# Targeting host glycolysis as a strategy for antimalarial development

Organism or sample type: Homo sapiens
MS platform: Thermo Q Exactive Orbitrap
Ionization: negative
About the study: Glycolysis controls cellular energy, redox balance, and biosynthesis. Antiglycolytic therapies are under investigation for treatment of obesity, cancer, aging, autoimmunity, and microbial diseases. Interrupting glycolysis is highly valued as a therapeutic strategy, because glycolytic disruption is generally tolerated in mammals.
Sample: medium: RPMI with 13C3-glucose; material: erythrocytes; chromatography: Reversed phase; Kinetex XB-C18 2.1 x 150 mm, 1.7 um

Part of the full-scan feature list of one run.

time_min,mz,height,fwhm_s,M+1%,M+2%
1.62,196.983,1.5e4,24,-,-
1.64,68.013,1.6e6,5,-,-
1.64,83.023,1.4e6,4,-,-
1.64,85.003,8.6e5,4,-,-
1.64,75.007,8.0e5,4,-,-
1.64,61.987,6.0e5,5,-,-
1.64,72.992,4.5e5,14,-,-
1.66,136.050,1.0e5,10,-,-
1.66,359.015,3.1e4,24,-,-
1.66,182.045,1.3e4,15,-,-
1.67,138.055,1.4e5,16,9,-
1.67,229.057,1.5e4,13,-,-
1.67,187.108,1.3e4,11,-,-
1.71,60.016,1.7e6,4,-,-
1.71,201.015,1.9e4,16,-,-
1.72,68.013,1.5e6,6,-,-
1.72,83.023,1.3e6,4,-,-
1.73,85.003,8.6e5,4,-,-
1.73,75.007,7.9e5,5,-,-
1.74,136.050,1.1e5,8,-,-
1.74,201.017,1.3e4,5,-,-
1.76,83.023,1.4e6,4,-,-
1.76,98.023,8.0e5,18,-,-
1.76,96.968,6.3e5,8,-,-
1.76,72.992,4.9e5,5,-,-
1.76,65.997,3.2e5,23,-,-
1.76,74.023,3.0e5,7,-,-
1.76,213.908,2.5e4,45,-,-
1.77,60.016,1.8e6,2,-,-
1.81,219.098,1.3e4,9,-,-
1.82,152.045,7.5e4,23,-,-
1.90,83.023,1.4e6,7,-,-
1.92,60.016,1.7e6,18,1,-
1.98,134.895,1.8e4,16,-,-
1.98,188.971,1.2e4,52,-,-
1.99,68.013,1.7e6,16,-,-
1.99,83.023,1.5e6,6,-,-
1.99,85.003,1.0e6,8,-,-
1.99,75.007,9.1e5,16,-,-
1.99,98.023,8.9e5,7,-,-
1.99,89.023,6.2e5,34,-,-
1.99,72.992,5.3e5,15,-,-
1.99,74.023,3.1e5,14,-,-
1.99,136.050,1.1e5,6,-,-
2.01,235.978,5.4e4,61,-,-
2.04,75.007,8.3e5,7,-,-
2.05,136.050,1.1e5,12,-,-
2.05,190.054,1.6e4,19,-,-
2.07,68.013,1.5e6,5,-,-
2.08,85.003,8.5e5,4,-,-
2.09,166.974,1.4e4,47,-,-
2.14,60.016,1.5e6,3,-,-
2.14,83.024,1.2e6,3,-,-
2.17,83.023,1.5e6,8,-,-
2.18,60.016,1.7e6,16,-,-
2.21,68.013,1.7e6,12,-,-
2.21,85.003,1.1e6,8,-,-
2.21,98.023,9.0e5,12,-,-
2.21,74.023,3.2e5,13,-,-
2.21,152.045,8.7e4,27,-,-
2.23,83.023,1.5e6,4,-,-
2.26,202.029,1.5e4,4,-,-
2.30,83.024,1.3e6,3,-,-
2.31,68.013,1.7e6,8,-,-
2.31,85.003,1.0e6,5,-,-
2.31,98.023,8.7e5,40,-,-
2.31,74.023,3.0e5,5,-,-
2.31,136.050,1.2e5,9,-,-
2.35,505.988,1.1e5,26,12,-
2.35,622.927,1.3e4,26,-,-
2.36,280.949,2.9e4,22,31,-
2.39,68.013,1.4e6,4,-,-
2.40,60.018,4.9e4,15,-,-
2.41,83.023,1.4e6,4,-,-
2.43,280.450,2.6e4,25,-,-
2.45,85.003,9.4e5,6,-,-
2.45,75.007,9.0e5,8,-,-
2.45,74.023,2.9e5,9,3,-
2.45,136.050,1.1e5,8,-,-
2.48,68.013,1.6e6,5,-,-
2.48,83.024,1.4e6,5,-,-
2.49,60.016,1.7e6,8,1,-
2.49,144.102,1.3e4,33,-,-
2.51,136.050,1.2e5,8,-,-
2.52,60.016,1.5e6,3,1,-
2.52,164.071,7.4e5,25,9,-
2.53,147.044,3.2e4,29,-,-
2.53,180.066,2.6e4,29,-,-
2.56,246.075,1.7e4,26,-,-
2.65,75.007,9.2e5,20,-,-
2.66,91.029,1.3e5,83,-,-
2.67,68.013,1.5e6,15,-,-
2.67,83.023,1.4e6,16,-,-
2.67,85.003,9.3e5,15,-,-
2.69,60.016,1.5e6,6,-,-
2.74,60.016,1.5e6,2,-,-
2.78,136.050,9.9e4,5,-,-
2.87,60.016,1.5e6,3,-,-
2.89,68.013,1.6e6,12,-,-
2.89,83.023,1.4e6,7,-,-
2.89,75.007,8.7e5,6,-,-
2.91,85.003,9.5e5,12,-,-
2.91,136.050,1.1e5,5,-,-
2.92,134.046,4.8e4,17,-,-
2.93,68.013,1.4e6,5,-,-
2.95,60.016,1.6e6,9,-,-
2.97,98.023,7.9e5,5,-,-
3.00,83.023,1.2e6,2,-,-
